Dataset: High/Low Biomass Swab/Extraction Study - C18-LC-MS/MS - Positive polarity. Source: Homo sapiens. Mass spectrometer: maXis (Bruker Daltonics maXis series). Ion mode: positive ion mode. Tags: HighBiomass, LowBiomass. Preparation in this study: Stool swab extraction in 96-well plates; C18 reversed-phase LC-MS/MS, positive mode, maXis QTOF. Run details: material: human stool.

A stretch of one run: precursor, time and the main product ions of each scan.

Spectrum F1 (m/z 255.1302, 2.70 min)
85.0634[7]
91.0572[6]
107.0750[6]
121.0619[6]
126.0562[6]
145.1135[6]
147.0841[6]
149.0971[6]
153.0952[7]
157.0216[7]
163.0760[7]
172.0969[12]
174.8243[6]
175.1057[8]
195.0987[100]
195.1248[6]
197.0759[10]
199.1042[6]
219.1026[12]
223.1411[6]
236.1708[7]
237.0192[7]
237.1463[13]
238.1374[6]
239.1435[9]
240.1564[10]
241.1341[7]
243.0830[6]

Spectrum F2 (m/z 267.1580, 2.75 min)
81.0700[4]
118.0987[5]
124.0753[5]
131.0889[8]
157.0866[6]
159.0787[14]
159.1089[7]
163.1062[6]
171.1168[9]
173.0949[7]
177.0543[5]
187.0753[16]
189.0899[7]
196.0862[5]
204.0764[10]
205.0830[6]
209.1101[7]
216.0851[7]
218.1063[6]
231.1282[13]
233.0982[5]
233.1192[5]
235.0829[5]
249.1129[100]
249.1490[12]
250.1117[17]
250.1501[6]
267.1574[88]

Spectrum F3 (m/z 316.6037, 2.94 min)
99.0805[24]
105.0327[45]
132.0762[43]
149.0600[100]
151.1117[23]
153.0979[36]
159.0909[36]
167.0757[38]
171.1012[24]
177.0063[27]
181.0451[24]
183.0994[27]
216.0627[22]
219.1009[25]
237.1532[31]
247.1610[23]
263.1622[29]
265.1457[34]
270.2064[26]
275.0836[23]
281.1532[22]
281.1782[23]
297.1703[29]
298.1545[27]
301.1542[43]
305.0947[67]
311.7429[29]
314.1101[42]

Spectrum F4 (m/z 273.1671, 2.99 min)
83.0493[6]
86.0603[6]
105.0399[7]
109.0675[6]
127.1099[7]
132.0275[7]
160.0760[6]
164.1031[8]
175.0454[6]
181.0477[12]
181.1156[6]
187.0608[8]
191.0464[7]
210.0777[6]
214.0819[6]
215.1262[7]
221.0820[7]
234.0493[8]
236.1008[6]
239.1284[15]
252.0958[6]
254.1867[6]
255.1233[7]
257.1424[9]
262.0498[6]
263.1267[7]
264.1281[7]
273.1674[100]

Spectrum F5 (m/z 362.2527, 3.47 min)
120.0829[36]
133.0850[59]
139.1152[42]
149.0657[47]
154.0909[54]
160.1338[35]
169.0865[35]
181.0488[72]
205.1220[54]
207.0371[37]
229.0545[39]
251.2055[76]
269.2182[38]
281.0750[49]
289.1805[42]
291.1968[70]
298.1323[40]
305.1227[37]
309.2045[46]
322.8235[36]
325.2356[41]
326.2309[100]
327.2148[63]
327.2454[38]
328.9608[41]
343.1819[36]
347.8272[50]
360.2918[66]

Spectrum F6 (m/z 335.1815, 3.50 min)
111.0832[8]
123.0819[11]
143.0423[8]
145.0842[14]
146.0613[8]
158.0849[8]
159.1165[8]
161.0899[7]
161.1367[7]
163.1062[8]
167.1093[7]
177.1243[8]
181.0461[9]
197.1232[8]
199.1101[11]
213.1317[7]
218.1192[7]
235.1252[7]
252.1021[9]
258.1548[8]
259.1492[8]
259.1780[7]
263.0877[8]
267.0470[9]
314.1908[8]
316.1851[8]
319.1532[9]
335.1818[100]

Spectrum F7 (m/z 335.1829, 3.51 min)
99.0475[10]
102.0920[9]
109.1017[9]
110.9757[10]
114.0950[10]
126.0519[9]
144.0761[9]
150.0613[10]
173.1192[10]
185.0513[9]
190.0722[11]
197.1539[9]
205.1277[9]
207.0714[11]
223.0641[9]
228.1191[13]
240.1043[9]
253.1484[10]
259.1300[10]
264.1048[9]
279.1434[9]
286.0719[9]
296.1286[9]
319.1227[14]
319.1913[14]
327.1819[9]
333.1689[14]
335.1843[100]

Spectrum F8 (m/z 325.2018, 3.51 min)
85.0287[31]
91.0535[54]
99.0450[44]
123.0796[50]
130.0895[33]
141.0908[55]
165.0893[38]
173.0925[50]
175.1086[35]
179.0852[32]
181.0505[30]
205.1264[30]
207.1383[35]
215.1421[44]
225.0498[78]
227.0818[32]
228.1046[30]
241.0842[45]
267.0999[67]
272.0506[34]
289.1771[52]
291.1941[67]
304.1303[35]
307.1919[47]
309.2061[49]
323.1461[37]
323.1854[60]
325.2038[100]

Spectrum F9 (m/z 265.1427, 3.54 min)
93.0813[14]
95.0811[10]
107.0484[15]
129.0518[11]
133.1034[11]
143.1065[10]
144.0427[12]
151.0922[12]
160.1288[10]
161.1342[11]
164.0522[11]
171.0804[11]
178.0650[10]
185.1038[10]
198.0735[12]
204.0953[11]
207.1019[12]
208.1457[10]
218.1680[11]
222.1920[10]
234.0949[10]
243.1165[11]
247.0795[12]
248.1534[10]
256.1090[12]
260.1520[11]
263.0719[12]
265.1406[100]

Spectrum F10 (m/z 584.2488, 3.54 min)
106.0296[31]
117.0747[20]
124.0381[34]
184.0730[37]
205.0821[25]
233.0983[22]
267.1519[19]
268.0817[100]
269.0873[31]
273.1897[19]
286.0888[22]
317.1439[19]
323.1524[26]
358.2267[25]
367.0977[19]
371.1313[22]
379.1021[25]
391.2013[18]
410.1955[35]
428.1866[18]
476.6921[18]
498.7898[18]
526.4942[19]
548.3771[21]
574.2590[20]
581.2911[36]
582.2671[19]
582.3538[23]

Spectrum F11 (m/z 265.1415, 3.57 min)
85.0636[13]
86.0954[13]
93.0737[13]
110.0653[14]
111.0470[13]
143.1066[20]
166.0881[12]
171.1039[28]
173.1358[13]
175.0797[13]
179.1172[13]
192.0977[13]
195.1020[13]
200.9210[12]
207.1345[12]
221.0880[13]
221.1125[23]
225.1447[13]
234.0859[20]
243.1182[12]
246.0839[14]
246.1485[12]
247.1002[12]
247.1247[24]
247.1924[13]
249.0576[14]
249.1536[17]
265.1408[100]

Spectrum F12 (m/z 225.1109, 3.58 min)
92.0313[8]
95.0599[8]
99.0057[22]
109.0988[8]
119.0861[8]
123.0455[8]
126.0408[8]
127.0759[14]
127.1081[17]
129.0541[10]
133.1010[21]
151.1089[8]
165.1287[12]
170.0315[9]
183.1388[11]
184.1006[9]
185.1109[11]
189.0933[7]
191.1411[12]
197.1286[9]
201.0817[9]
202.0132[7]
204.0955[11]
207.1405[18]
207.9967[8]
209.1576[23]
219.0972[9]
225.1127[100]

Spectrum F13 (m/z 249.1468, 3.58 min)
86.0954[8]
97.9681[8]
111.0791[9]
119.0853[8]
129.0557[12]
147.1224[9]
167.0426[11]
173.0828[9]
189.1278[9]
189.1669[10]
201.0902[8]
203.1394[9]
204.1012[9]
207.0899[10]
207.1402[8]
209.0877[9]
213.0419[9]
215.1569[9]
216.1099[10]
224.0482[9]
225.1040[8]
227.0998[9]
229.0847[9]
230.1120[9]
236.0674[11]
239.0797[10]
239.1197[8]
249.1457[100]

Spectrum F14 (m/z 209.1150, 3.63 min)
81.0540[6]
86.0954[5]
93.0693[8]
99.0437[17]
100.0493[5]
105.0334[16]
114.0569[6]
118.8974[5]
121.0990[7]
124.0289[6]
125.0606[6]
127.0747[5]
133.0996[9]
135.0857[7]
145.0563[5]
149.0605[98]
151.1114[13]
152.0370[6]
152.0812[7]
153.0435[5]
153.0911[14]
156.0567[6]
162.0365[7]
173.0992[5]
173.1324[9]
179.0799[7]
186.1348[7]
209.1152[100]

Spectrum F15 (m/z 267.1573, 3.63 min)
95.0502[13]
95.0889[13]
97.0278[12]
99.0831[13]
102.0961[14]
123.0821[20]
125.0962[14]
149.0578[19]
150.0602[15]
151.1118[13]
162.0770[15]
168.0617[14]
169.0492[12]
183.1016[20]
204.1835[13]
205.0822[15]
209.1599[12]
213.0477[12]
218.0859[12]
231.7586[12]
237.0795[16]
243.0989[12]
249.1171[12]
249.1445[23]
253.1419[12]
257.1210[13]
258.1549[14]
267.1581[100]

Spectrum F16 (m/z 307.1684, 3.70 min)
107.0496[94]
120.0643[49]
131.0505[57]
131.0833[51]
133.0734[53]
135.1146[58]
141.9173[45]
146.0323[45]
153.0903[65]
175.1132[53]
187.1137[100]
193.1216[45]
200.0903[52]
201.0927[49]
213.1308[52]
242.1139[49]
261.1808[45]
265.1395[67]
267.1115[47]
273.1884[53]
288.1570[67]
289.1425[69]
289.1848[58]
289.6980[49]
291.1579[86]
291.1933[59]
305.1676[67]
307.1652[99]

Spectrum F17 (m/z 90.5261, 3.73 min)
79.0179[27]
88.0230[100]
88.1160[14]

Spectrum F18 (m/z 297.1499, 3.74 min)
93.9774[15]
107.0492[85]
119.0535[16]
121.0394[17]
133.0652[100]
137.1385[17]
152.1621[17]
181.1204[16]
183.0903[19]
187.1452[28]
191.1053[28]
200.1045[15]
208.0941[15]
209.1520[24]
215.1189[18]
225.0936[41]
235.1761[17]
237.0883[41]
243.1795[16]
245.1523[20]
261.1684[16]
263.1075[17]
265.1398[15]
277.1315[25]
279.1512[19]
281.1542[20]
281.1815[17]
297.1534[92]

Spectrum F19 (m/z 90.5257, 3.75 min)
79.0181[87]
87.0518[20]
87.4381[100]
88.0240[75]

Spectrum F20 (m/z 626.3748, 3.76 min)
89.0582[57]
107.0491[28]
113.0575[29]
124.0810[27]
133.0857[100]
151.0381[42]
166.0914[41]
177.1116[57]
192.1225[33]
196.0863[33]
219.1707[28]
221.1388[29]
223.1533[36]
227.0609[43]
277.1257[35]
287.1816[42]
297.1493[47]
313.1571[43]
325.1891[32]
357.2379[40]
399.1876[43]
441.2106[32]
459.2783[28]
606.3409[28]
609.3129[33]
623.8629[30]
624.3261[30]
624.3740[49]

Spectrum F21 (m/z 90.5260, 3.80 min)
78.8778[18]
79.0153[74]
79.0686[33]
87.0036[27]
88.0251[100]
88.0825[12]
88.1105[5]

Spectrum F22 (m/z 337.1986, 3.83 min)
99.0439[26]
109.1008[27]
124.0775[24]
125.1006[26]
151.0873[23]
153.0880[24]
158.1099[32]
158.8959[26]
159.1190[25]
163.1079[30]
183.1121[22]
189.1304[25]
190.0804[31]
193.0827[23]
202.1063[22]
205.1533[22]
209.1171[25]
225.0909[24]
261.1843[22]
278.1391[24]
279.1003[26]
304.6783[24]
312.1220[22]
317.1120[25]
321.1574[22]
321.2084[36]
335.1859[96]
337.1996[100]

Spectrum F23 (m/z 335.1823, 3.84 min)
94.0641[6]
107.0483[6]
107.0915[6]
125.0938[12]
152.1019[6]
153.0611[6]
155.1117[7]
176.1134[7]
178.1232[6]
181.0513[7]
181.1209[6]
193.1572[6]
209.1132[6]
221.1824[6]
223.1545[6]
230.2445[6]
235.1333[5]
258.0812[6]
263.2266[6]
276.1221[6]
277.0645[6]
280.1707[7]
287.1914[7]
288.1267[6]
301.1832[7]
317.1119[6]
333.1677[6]
335.1848[100]

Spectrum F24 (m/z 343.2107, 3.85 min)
99.0421[18]
105.0335[24]
109.0281[15]
109.0841[19]
121.0641[17]
125.0597[20]
134.1099[20]
135.0823[24]
149.1033[15]
155.1059[28]
163.0758[100]
178.1365[21]
181.0490[22]
199.1232[16]
245.1458[20]
271.1429[18]
273.1559[22]
273.1795[19]
287.1376[16]
290.1738[15]
291.1913[19]
307.1926[32]
309.2076[21]
311.2264[20]
325.2111[21]
326.2115[17]
327.1773[22]
327.2136[26]

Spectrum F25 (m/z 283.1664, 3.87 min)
99.0435[19]
107.0513[100]
107.0710[23]
108.0520[42]
123.0794[20]
128.1183[19]
139.0331[19]
140.0665[19]
141.0896[26]
153.0899[33]
155.0894[19]
167.0620[19]
173.1278[19]
185.0795[19]
191.0753[21]
196.0583[20]
199.0764[22]
204.0924[19]
230.0424[20]
233.0890[21]
242.1140[23]
247.1375[24]
248.1091[20]
255.1448[20]
259.0595[23]
263.1503[19]
273.1075[22]
283.1671[48]

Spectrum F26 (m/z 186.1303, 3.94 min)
79.0244[20]
90.0432[25]
93.0698[30]
95.0540[23]
108.0215[23]
112.0864[27]
125.9872[39]
127.0925[24]
127.1234[24]
141.0896[20]
143.1113[25]
145.1025[25]
151.1142[28]
152.0541[23]
159.0764[24]
160.9248[21]
163.1152[65]
167.0759[53]
169.0916[20]
169.1255[24]
174.0709[21]
176.0781[25]
177.1270[27]
181.1274[40]
181.9460[21]
183.1199[22]
184.0978[24]
186.1289[100]

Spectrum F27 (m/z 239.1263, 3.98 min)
86.0973[20]
87.0834[22]
105.0335[23]
139.0170[20]
141.0945[19]
143.0828[22]
151.1143[17]
163.0749[29]
164.0807[21]
172.0936[19]
172.1327[19]
176.1521[20]
177.0626[21]
194.0645[22]
197.0173[19]
203.0714[22]
203.1438[26]
207.1002[19]
208.0885[26]
220.1019[19]
221.1195[19]
223.1701[26]
227.1000[19]
228.1018[19]
230.1633[24]
232.1099[20]
235.0696[19]
239.1265[100]

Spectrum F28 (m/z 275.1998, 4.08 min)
81.0718[31]
107.0846[30]
107.1101[33]
115.0889[32]
119.0829[26]
133.1028[78]
136.1228[37]
155.1044[26]
159.1120[26]
161.1285[26]
167.0734[27]
171.1142[33]
173.0973[30]
178.0809[28]
202.0808[32]
207.1401[28]
208.8160[32]
214.1867[27]
219.0999[29]
221.2062[35]
234.1649[30]
235.0907[28]
239.1871[26]
242.1017[26]
256.1399[30]
258.1882[30]
268.1493[31]
275.2006[100]

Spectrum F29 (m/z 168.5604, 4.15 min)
83.0838[16]
84.9231[13]
86.0382[10]
95.0889[9]
97.0689[8]
105.0346[100]
106.0347[6]
107.0855[10]
109.1071[10]
112.9894[10]
113.0611[11]
115.0054[26]
123.1161[14]
125.0606[16]
133.0182[11]
135.0118[7]
147.1012[10]
148.0456[12]
150.0578[8]
151.0776[8]
151.0959[8]
156.0865[8]
157.0219[7]
157.0505[20]
157.0942[11]
159.0464[8]
160.9955[8]
166.0607[16]

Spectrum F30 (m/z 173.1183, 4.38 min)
81.0664[21]
91.8844[23]
95.0811[29]
97.9937[22]
105.0341[31]
105.1072[9]
109.1003[37]
109.1174[20]
110.1070[20]
114.0953[27]
117.0381[23]
119.0850[21]
127.1099[16]
130.1313[18]
132.9930[27]
137.0988[12]
142.8283[14]
145.1089[17]
150.0128[31]
150.0455[23]
152.0468[11]
155.0251[24]
155.1068[100]
155.1440[22]
156.1045[16]
162.0668[33]
163.0757[12]
173.1199[60]

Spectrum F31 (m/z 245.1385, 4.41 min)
82.0288[26]
95.0869[25]
97.1041[25]
101.0620[24]
109.1029[31]
130.0837[30]
133.0254[26]
144.1310[25]
150.0529[25]
155.1045[23]
159.1190[24]
160.9929[23]
169.1231[26]
172.0951[32]
172.1665[28]
187.1179[28]
190.1215[30]
194.0813[23]
201.0957[35]
203.0684[23]
211.1340[28]
211.1684[24]
214.0703[29]
214.1331[30]
226.1211[25]
226.1854[24]
229.1469[44]
245.1380[100]

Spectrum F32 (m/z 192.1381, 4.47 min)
91.0554[11]
95.0482[6]
97.0316[5]
112.9934[7]
119.0481[44]
120.0513[9]
131.0925[6]
133.1057[8]
135.1203[8]
151.9536[8]
151.9830[7]
152.9590[9]
154.9682[7]
159.0588[8]
160.9349[8]
164.1133[7]
167.9773[7]
169.0167[7]
170.0729[8]
172.0883[10]
173.0389[6]
175.0796[7]
175.1007[6]
175.1402[7]
179.0719[6]
184.0978[9]
188.0819[9]
192.1405[100]

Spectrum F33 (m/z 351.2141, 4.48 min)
114.0929[5]
121.0642[6]
121.0986[5]
135.0849[7]
137.0965[6]
145.1041[5]
147.0771[5]
151.1019[7]
160.1187[5]
161.0585[5]
161.1090[5]
173.1272[5]
184.0843[5]
203.1024[6]
205.0935[5]
217.1385[5]
239.0826[5]
260.1854[6]
267.1605[5]
273.1043[6]
292.6940[5]
306.2559[5]
316.2346[5]
333.2152[12]
343.2261[5]
349.1610[7]
349.1956[11]
351.2132[100]

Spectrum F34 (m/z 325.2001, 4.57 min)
99.0454[37]
99.0781[44]
113.0969[39]
123.0807[74]
125.0961[53]
132.1033[37]
135.0826[71]
141.1061[43]
151.0728[59]
155.0721[44]
160.1136[36]
165.0893[50]
175.1085[37]
181.0888[39]
193.0881[42]
193.1178[37]
224.1423[65]
229.1627[38]
261.1887[61]
289.1788[89]
291.1980[76]
305.1666[52]
306.2077[39]
307.1900[100]
307.2323[55]
309.2041[86]
323.1845[43]
325.2007[81]

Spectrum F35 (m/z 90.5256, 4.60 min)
79.0173[42]
88.0218[100]
90.5255[72]

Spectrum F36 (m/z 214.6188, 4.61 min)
88.0806[24]
98.0645[23]
125.0932[24]
128.9637[22]
133.1028[24]
134.1053[40]
136.0648[28]
139.0800[26]
149.1346[25]
150.1405[23]
151.0726[21]
151.1505[24]
169.1148[21]
171.1115[26]
177.1428[22]
179.1478[23]
185.0810[22]
185.1012[37]
188.1091[26]
190.1022[27]
192.9307[26]
193.1062[32]
194.1421[20]
195.1035[21]
197.1537[21]
202.0949[25]
203.1087[100]
211.0614[24]

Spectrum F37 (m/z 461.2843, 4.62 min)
109.0634[5]
143.1064[4]
157.1015[4]
196.8581[4]
210.8795[4]
226.2169[100]
227.2200[35]
233.0739[4]
236.0782[7]
241.1467[4]
270.2427[5]
271.1057[4]
271.2739[5]
280.1607[4]
333.1933[4]
356.3164[7]
445.2411[4]
459.2356[9]
459.2831[6]
459.3747[6]

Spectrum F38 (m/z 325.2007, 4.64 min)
87.0425[37]
107.0896[63]
113.0611[68]
115.0101[38]
123.0823[44]
147.1205[51]
150.9969[42]
166.0881[45]
173.1156[47]
173.1384[37]
179.1077[42]
225.1118[48]
227.1358[51]
231.1718[49]
232.1371[38]
263.2029[38]
271.1735[39]
289.1773[46]
291.2001[46]
301.7220[40]
305.1645[55]
306.2073[51]
307.1265[46]
307.1898[100]
308.1928[53]
309.2079[87]
323.1767[38]
325.1978[77]

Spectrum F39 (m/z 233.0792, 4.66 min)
81.0700[12]
86.0972[10]
87.0480[15]
109.0364[13]
123.0520[12]
127.1189[9]
130.0860[9]
157.0642[10]
158.0824[10]
160.9979[11]
172.0978[15]
173.1003[10]
179.0825[11]
187.1016[12]
190.1105[11]
192.0949[9]
195.1185[9]
197.0730[12]
200.2282[10]
202.0808[14]
208.0768[10]
210.0546[10]
210.0892[10]
215.0613[10]
215.1042[11]
220.0987[10]
222.0527[13]
233.0777[100]

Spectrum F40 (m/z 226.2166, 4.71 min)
85.0635[23]
93.0717[20]
95.0818[26]
105.0246[20]
109.1033[23]
114.0929[34]
121.0316[21]
121.0991[45]
127.0762[24]
151.0701[22]
156.0764[19]
168.1053[24]
169.0682[20]
173.1173[20]
178.0887[23]
181.1610[20]
185.1030[19]
191.1409[35]
194.1050[52]
195.0966[20]
202.1005[34]
203.1113[65]
204.1207[31]
209.1543[32]
213.0445[20]
213.0764[20]
213.1229[25]
226.2156[100]

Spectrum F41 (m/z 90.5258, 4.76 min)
79.0191[58]
79.1093[10]
80.5214[29]
81.3388[28]
87.7953[6]
88.0228[100]
90.5230[30]

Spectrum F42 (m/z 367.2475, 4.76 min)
95.0501[5]
97.1028[6]
99.0475[6]
122.1138[6]
126.0510[9]
137.0918[7]
143.0874[5]
149.0937[8]
171.1116[8]
172.1273[6]
179.1011[5]
240.2325[13]
241.2296[8]
243.2414[5]
262.2128[9]
263.2142[7]
280.2273[6]
307.2751[13]
308.2761[15]
315.1995[6]
321.2892[5]
332.1019[5]
349.1719[6]
349.2032[10]
349.2437[14]
351.1797[9]
365.2199[8]
365.2773[100]

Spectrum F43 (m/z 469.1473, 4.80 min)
83.9487[7]
107.0840[7]
109.0662[12]
135.0880[8]
139.1106[7]
153.1249[8]
199.1242[8]
227.1294[18]
232.1037[7]
233.0787[10]
240.2348[8]
245.1359[8]
259.0870[7]
261.1105[24]
281.1401[11]
283.1479[8]
288.1539[7]
311.1958[9]
341.2556[7]
349.2006[8]
381.1013[8]
388.1989[7]
397.8990[7]
449.2607[7]
453.2470[19]
453.2961[8]
467.2658[13]
469.1475[100]

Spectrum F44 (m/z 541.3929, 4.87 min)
87.0833[16]
117.0909[100]
175.1336[44]
183.1440[20]
233.0795[20]
233.1757[73]
234.1814[18]
237.1450[18]
267.1603[16]
279.1916[17]
289.1602[16]
290.0553[21]
291.2177[34]
293.1749[21]
323.0948[22]
349.2546[19]
397.0758[17]
407.2038[17]
459.9598[19]
498.5143[20]
507.4961[20]
517.1821[29]
518.1951[29]
521.3198[20]
525.3741[19]
538.3353[21]
539.3139[22]
539.3629[19]

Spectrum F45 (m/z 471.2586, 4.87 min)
97.0629[22]
135.1187[33]
143.1064[27]
149.1020[26]
163.1142[28]
167.1067[20]
181.1248[20]
209.1170[22]
217.1237[20]
227.1263[67]
228.1315[30]
245.1442[27]
261.1099[100]
269.1353[24]
279.1997[21]
282.1275[19]
283.1534[19]
301.2246[30]
341.2581[19]
348.1756[18]
434.2760[19]
435.2656[24]
435.3083[23]
450.2430[20]
451.7334[19]
453.2494[44]
454.2539[23]
469.2804[31]

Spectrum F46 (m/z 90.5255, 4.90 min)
79.0262[54]
88.0265[100]
88.0731[12]
88.5234[55]

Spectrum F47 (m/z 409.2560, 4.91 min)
91.0535[6]
101.0221[6]
125.0996[6]
139.0527[8]
139.0824[8]
143.1041[6]
149.0665[6]
153.0905[6]
168.1854[7]
214.1314[6]
232.1007[7]
259.1333[6]
270.1683[7]
273.1733[6]
291.2027[6]
293.2090[11]
333.1934[7]
334.1719[6]
349.2525[7]
357.1288[8]
375.2580[7]
399.2724[6]
407.1432[7]
407.2010[8]
407.2547[18]
407.2943[6]
407.7189[6]
409.2567[100]

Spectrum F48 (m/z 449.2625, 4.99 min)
135.0440[10]
139.0510[14]
149.0570[13]
159.1190[9]
166.0905[10]
175.1006[10]
179.1091[9]
181.1183[11]
221.0879[9]
227.1281[19]
261.1104[10]
267.1787[15]
277.1175[9]
300.1663[9]
309.7066[9]
323.1593[9]
326.7001[10]
337.0987[10]
385.1532[9]
391.2030[9]
415.2483[14]
431.2587[22]
432.2542[16]
433.2658[9]
438.2669[12]
439.6665[9]
447.2516[17]
449.2616[100]

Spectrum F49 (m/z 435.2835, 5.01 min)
97.1099[4]
99.0811[4]
121.0391[7]
135.0893[9]
135.1130[6]
139.0495[32]
149.1287[4]
162.0996[4]
163.1442[4]
166.0341[5]
167.0733[4]
187.1423[5]
207.1428[4]
221.1045[4]
275.1747[4]
291.0193[5]
333.1656[3]
337.2151[4]
366.2446[4]
367.1826[3]
391.1454[7]
392.1650[4]
401.2370[6]
414.1650[4]
415.1549[4]
417.2758[9]
433.2571[11]
435.2838[100]

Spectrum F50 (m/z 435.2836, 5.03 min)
111.0790[12]
114.0913[19]
121.0389[17]
123.1248[11]
125.0983[13]
135.1173[19]
139.0492[46]
149.0990[17]
160.0784[11]
191.1288[11]
217.1665[12]
247.1328[10]
270.1617[12]
275.1541[15]
280.2539[11]
283.8165[11]
284.2085[11]
309.1924[12]
355.1347[11]
365.1343[11]
373.1383[12]
391.1405[11]
412.1195[15]
414.1674[17]
415.2141[12]
433.2169[15]
433.2577[45]
435.2827[100]

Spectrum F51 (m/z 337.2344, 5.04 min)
85.0635[23]
93.0713[36]
109.0634[18]
119.0854[21]
147.1180[19]
155.1142[19]
159.1214[21]
163.0757[20]
164.1540[18]
190.1241[20]
193.1268[20]
201.1238[20]
223.0901[19]
229.1116[18]
231.1733[20]
245.2174[19]
255.1734[20]
261.1212[19]
272.1085[18]
279.2104[23]
317.1764[35]
319.2285[20]
319.2340[18]
320.0857[18]
321.1660[19]
321.2090[20]
335.1824[20]
337.2357[100]
